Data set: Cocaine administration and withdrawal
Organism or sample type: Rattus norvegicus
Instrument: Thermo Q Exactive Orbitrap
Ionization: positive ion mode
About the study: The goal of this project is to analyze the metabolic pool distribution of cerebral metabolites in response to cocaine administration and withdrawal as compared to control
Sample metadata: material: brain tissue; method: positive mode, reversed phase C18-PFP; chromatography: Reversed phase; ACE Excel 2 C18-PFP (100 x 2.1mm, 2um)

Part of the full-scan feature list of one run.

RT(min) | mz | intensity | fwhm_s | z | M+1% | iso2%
4.60 | 254.2 | 1.3e5 | 2 | - | - | -
4.60 | 628.1 | 9.5e4 | 2 | 1 | 45 | -
4.60 | 619.6 | 5.0e4 | 3 | 1 | 37 | -
4.60 | 507.0 | 4.8e4 | 3 | - | - | -
4.60 | 511.4 | 4.0e4 | 3 | - | - | -
4.61 | 208.1 | 1.4e5 | 2 | - | - | -
4.61 | 639.3 | 8.8e4 | 2 | - | - | -
4.61 | 317.3 | 6.6e4 | 2 | - | - | -
4.61 | 191.1 | 5.9e4 | 3 | - | - | -
4.61 | 630.5 | 5.0e4 | 3 | - | - | -
4.61 | 316.2 | 4.5e4 | 3 | - | - | -
4.61 | 241.2 | 4.1e4 | 3 | - | - | -
4.61 | 177.1 | 1.2e5 | 3 | - | - | -
4.61 | 650.1 | 1.2e5 | 1 | - | - | -
4.61 | 523.8 | 9.5e4 | 2 | - | - | -
4.61 | 524.8 | 6.7e4 | 2 | 1 | 41 | -
4.61 | 645.9 | 4.6e4 | 2 | 1 | 57 | -
4.61 | 637.3 | 4.5e4 | 2 | 1 | 32 | -
4.61 | 642.0 | 4.4e4 | 3 | - | - | -
4.61 | 510.1 | 4.1e4 | 2 | - | - | -
4.62 | 656.8 | 4.7e4 | 2 | 1 | 61 | -
4.63 | 877.7 | 1.4e5 | 3 | - | - | -
4.63 | 876.8 | 9.8e4 | 3 | - | - | -
4.63 | 661.1 | 9.0e4 | 2 | - | - | -
4.63 | 532.6 | 9.0e4 | 2 | - | - | -
4.63 | 879.4 | 8.6e4 | 3 | - | - | -
4.63 | 533.6 | 8.1e4 | 3 | 1 | 48 | -
4.63 | 394.4 | 4.7e4 | 3 | - | - | -
4.63 | 662.5 | 4.6e4 | 2 | - | - | -
4.63 | 519.2 | 4.4e4 | 3 | - | - | -
4.64 | 538.0 | 6.9e4 | 3 | 1 | 51 | -
4.64 | 543.3 | 6.5e4 | 2 | - | - | -
4.64 | 672.3 | 6.1e4 | 2 | - | - | -
4.64 | 663.6 | 5.6e4 | 2 | - | - | -
4.64 | 174.2 | 4.8e4 | 20 | - | - | -
4.64 | 876.1 | 4.3e4 | 3 | - | - | -
4.64 | 551.2 | 8.4e4 | 2 | - | - | -
4.64 | 546.8 | 6.1e4 | 2 | - | - | -
4.64 | 533.3 | 5.3e4 | 4 | - | - | -
4.64 | 684.5 | 5.1e4 | 2 | - | - | -
4.64 | 536.5 | 4.6e4 | 2 | 1 | 42 | -
4.65 | 550.2 | 1.4e5 | 2 | - | - | -
4.65 | 694.1 | 6.8e4 | 2 | - | - | -
4.65 | 555.6 | 5.8e4 | 2 | - | - | -
4.65 | 689.9 | 5.2e4 | 1 | 1 | 45 | -
4.65 | 546.3 | 4.0e4 | 1 | 1 | 46 | -
4.66 | 705.3 | 6.8e4 | 2 | - | - | -
4.66 | 206.8 | 6.3e4 | 9 | - | - | -
4.66 | 700.8 | 4.1e4 | 2 | - | - | -
4.66 | 554.3 | 4.0e4 | 3 | - | - | -
4.66 | 567.8 | 1.4e5 | 3 | 1 | 54 | -
4.66 | 568.6 | 1.0e5 | 3 | - | - | -
4.66 | 564.5 | 6.3e4 | 3 | - | - | -
4.66 | 716.2 | 6.2e4 | 2 | - | - | -
4.66 | 557.6 | 5.9e4 | 4 | - | - | -
4.66 | 328.4 | 5.4e4 | 2 | - | - | -
4.66 | 707.2 | 4.7e4 | 2 | - | - | -
4.66 | 560.8 | 4.4e4 | 3 | - | - | -
4.66 | 565.6 | 4.4e4 | 2 | - | - | -
4.66 | 322.1 | 4.4e4 | 3 | - | - | -
4.66 | 914.6 | 4.3e4 | 3 | - | - | -
4.67 | 569.7 | 6.5e4 | 3 | - | - | -
4.67 | 573.1 | 6.3e4 | 2 | - | - | -
4.67 | 582.1 | 6.2e4 | 4 | - | - | -
4.67 | 728.2 | 5.3e4 | 1 | 1 | 70 | -
4.67 | 727.2 | 5.1e4 | 2 | - | - | -
4.67 | 491.6 | 5.0e4 | 2 | 1 | 50 | -
4.68 | 586.4 | 1.1e5 | 2 | - | - | -
4.68 | 587.4 | 9.1e4 | 4 | 1 | 41 | -
4.68 | 571.8 | 6.5e4 | 2 | - | - | -
4.68 | 582.5 | 5.4e4 | 3 | - | - | -
4.68 | 575.8 | 5.2e4 | 3 | - | - | -
4.68 | 490.7 | 4.5e4 | 2 | - | - | -
4.68 | 590.5 | 4.0e4 | 4 | - | - | -
4.69 | 594.1 | 1.4e5 | 2 | - | - | -
4.69 | 595.3 | 1.1e5 | 2 | - | - | -
4.69 | 583.7 | 6.4e4 | 3 | - | - | -
4.69 | 590.8 | 6.3e4 | 2 | - | - | -
4.69 | 738.1 | 6.0e4 | 2 | - | - | -
4.69 | 580.4 | 4.8e4 | 2 | - | - | -
4.69 | 591.4 | 4.3e4 | 2 | - | - | -
4.69 | 599.6 | 8.3e4 | 2 | 1 | 45 | -
4.69 | 605.0 | 7.7e4 | 2 | - | - | -
4.69 | 596.2 | 7.1e4 | 2 | 1 | 38 | -
4.69 | 589.3 | 5.7e4 | 2 | - | - | -
4.69 | 505.6 | 5.2e4 | 3 | - | - | -
4.69 | 507.4 | 4.9e4 | 2 | - | - | -
4.69 | 499.0 | 4.8e4 | 3 | - | - | -
4.69 | 506.3 | 4.3e4 | 3 | - | - | -
4.69 | 750.5 | 4.0e4 | 3 | - | - | -
4.69 | 498.1 | 3.9e4 | 2 | - | - | -
4.70 | 598.2 | 7.2e4 | 2 | - | - | -
4.70 | 513.7 | 6.7e4 | 2 | - | - | -
4.70 | 608.4 | 5.5e4 | 3 | - | - | -
4.70 | 270.4 | 4.9e4 | 3 | - | - | -
4.70 | 261.2 | 4.8e4 | 3 | - | - | -
4.70 | 760.1 | 4.3e4 | 2 | - | - | -
4.70 | 761.8 | 3.9e4 | 3 | - | - | -
4.71 | 316.2 | 8.5e4 | 2 | - | - | -
4.71 | 617.0 | 7.5e4 | 2 | 1 | 36 | -
4.71 | 408.4 | 7.3e4 | 2 | - | - | -
4.71 | 613.8 | 7.2e4 | 2 | - | - | -
4.71 | 601.4 | 6.4e4 | 4 | - | - | -
4.71 | 606.9 | 6.1e4 | 2 | - | - | -
4.71 | 512.7 | 5.5e4 | 2 | - | - | -
4.71 | 610.5 | 4.9e4 | 2 | - | - | -
4.71 | 514.6 | 4.5e4 | 3 | - | - | -
4.71 | 607.7 | 4.0e4 | 2 | - | - | -
4.71 | 629.4 | 1.5e5 | 2 | - | - | -
4.71 | 620.5 | 1.4e5 | 2 | - | - | -
4.71 | 527.5 | 1.0e5 | 2 | - | - | -
4.71 | 520.3 | 8.9e4 | 2 | - | - | -
4.71 | 622.4 | 8.8e4 | 2 | 1 | 28 | -
4.71 | 615.7 | 8.5e4 | 2 | - | - | -
4.71 | 618.9 | 8.0e4 | 2 | - | - | -
4.71 | 188.1 | 6.8e4 | 2 | - | - | -
4.71 | 771.1 | 6.3e4 | 2 | - | - | -
4.71 | 521.4 | 6.0e4 | 3 | - | - | -
4.71 | 513.2 | 5.3e4 | 3 | - | - | -
4.71 | 626.9 | 4.1e4 | 3 | - | - | -
4.71 | 626.0 | 4.0e4 | 4 | - | - | -
4.72 | 630.4 | 1.1e5 | 2 | 1 | 53 | 19
4.72 | 534.9 | 9.9e4 | 3 | - | - | -
4.72 | 528.6 | 9.7e4 | 2 | - | - | -
4.72 | 628.0 | 8.6e4 | 2 | 1 | 55 | -
4.72 | 639.0 | 8.5e4 | 2 | - | - | -
4.72 | 260.1 | 6.5e4 | 2 | - | - | -
4.72 | 782.2 | 4.5e4 | 2 | - | - | -
4.72 | 633.2 | 4.4e4 | 2 | - | - | -
4.72 | 640.6 | 4.4e4 | 3 | 1 | 48 | -
4.73 | 244.1 | 1.6e5 | 2 | 1 | 26 | -
4.73 | 542.2 | 1.6e5 | 2 | - | - | -
4.73 | 638.4 | 1.5e5 | 3 | - | - | -
4.73 | 647.0 | 1.2e5 | 3 | - | - | -
4.73 | 204.9 | 9.9e4 | 24 | - | - | -
4.73 | 539.3 | 8.3e4 | 2 | - | - | -
4.73 | 528.1 | 6.4e4 | 4 | - | - | -
4.73 | 533.3 | 4.2e4 | 4 | - | - | -
4.73 | 794.4 | 4.2e4 | 2 | - | - | -
4.73 | 543.0 | 1.4e5 | 2 | - | - | -
4.73 | 535.6 | 1.1e5 | 3 | 1 | 45 | -
4.73 | 655.8 | 9.9e4 | 2 | - | - | -
4.73 | 647.9 | 9.3e4 | 3 | - | - | -
4.73 | 656.7 | 9.0e4 | 2 | - | - | -
4.73 | 546.8 | 8.4e4 | 3 | 1 | 44 | -
4.73 | 649.1 | 7.7e4 | 2 | 1 | 50 | 28
4.73 | 268.5 | 6.3e4 | 4 | - | - | -
4.73 | 634.9 | 6.1e4 | 3 | - | - | -
4.73 | 643.4 | 5.9e4 | 3 | 1 | 58 | -
4.73 | 282.9 | 5.6e4 | 4 | - | - | -
4.73 | 532.6 | 5.5e4 | 3 | - | - | -
4.73 | 636.7 | 5.4e4 | 3 | - | - | -
4.73 | 652.5 | 5.2e4 | 2 | - | - | -
4.73 | 645.6 | 5.0e4 | 2 | - | - | -
4.74 | 549.5 | 1.2e5 | 3 | - | - | -
4.74 | 556.9 | 1.1e5 | 2 | - | - | -
4.74 | 395.4 | 9.7e4 | 3 | - | - | -
4.74 | 664.6 | 8.0e4 | 2 | - | - | -
4.74 | 558.7 | 7.3e4 | 3 | - | - | -
4.74 | 554.1 | 6.9e4 | 3 | - | - | -
4.74 | 379.2 | 6.9e4 | 2 | 1 | 32 | 24
4.74 | 661.2 | 6.4e4 | 3 | - | - | -
4.74 | 272.1 | 5.9e4 | 2 | - | - | -
4.74 | 401.3 | 5.9e4 | 2 | - | - | -
4.74 | 540.0 | 4.6e4 | 3 | 1 | 49 | -
4.74 | 642.1 | 4.5e4 | 3 | - | - | -
4.74 | 330.3 | 4.2e4 | 3 | - | - | -
4.74 | 551.6 | 4.1e4 | 3 | - | - | -
4.74 | 554.9 | 4.1e4 | 3 | - | - | -
4.74 | 561.3 | 4.0e4 | 3 | - | - | -
4.74 | 815.1 | 4.0e4 | 3 | - | - | -
4.75 | 564.5 | 7.2e4 | 3 | - | - | -
4.75 | 572.7 | 6.2e4 | 4 | - | - | -
4.75 | 673.5 | 6.1e4 | 2 | - | - | -
4.75 | 565.3 | 5.9e4 | 2 | - | - | -
4.75 | 566.3 | 5.6e4 | 3 | - | - | -
4.75 | 674.4 | 5.4e4 | 3 | 1 | 55 | -
4.75 | 571.1 | 4.8e4 | 3 | - | - | -
4.75 | 838.5 | 3.9e4 | 3 | - | - | -
4.76 | 571.8 | 8.6e4 | 2 | - | - | -
4.76 | 578.9 | 7.4e4 | 2 | - | - | -
4.76 | 561.8 | 4.5e4 | 5 | - | - | -
4.76 | 683.2 | 4.0e4 | 2 | 1 | 67 | -
4.76 | 228.2 | 1.4e5 | 3 | - | - | -
4.76 | 579.8 | 7.6e4 | 2 | - | - | -
4.76 | 586.4 | 6.3e4 | 2 | 1 | 50 | -
4.76 | 580.6 | 4.7e4 | 3 | - | - | -
4.77 | 587.7 | 4.4e4 | 2 | - | - | -
4.78 | 358.3 | 5.3e4 | 5 | - | - | -
4.78 | 608.6 | 4.0e4 | 2 | - | - | -
4.78 | 593.8 | 4.0e4 | 4 | - | - | -
4.80 | 409.2 | 5.9e4 | 4 | - | - | -
4.80 | 95.4 | 5.5e4 | 8 | - | - | -
4.80 | 422.3 | 4.2e4 | 2 | - | - | -
4.81 | 207.1 | 7.5e4 | 2 | - | - | -
4.82 | 96.0 | 1.6e5 | 4 | - | - | -
4.82 | 336.3 | 6.6e4 | 3 | - | - | -
4.82 | 780.7 | 4.5e4 | 3 | - | - | -
4.83 | 851.6 | 1.3e5 | 2 | - | - | -
4.83 | 175.0 | 5.6e4 | 53 | - | - | -
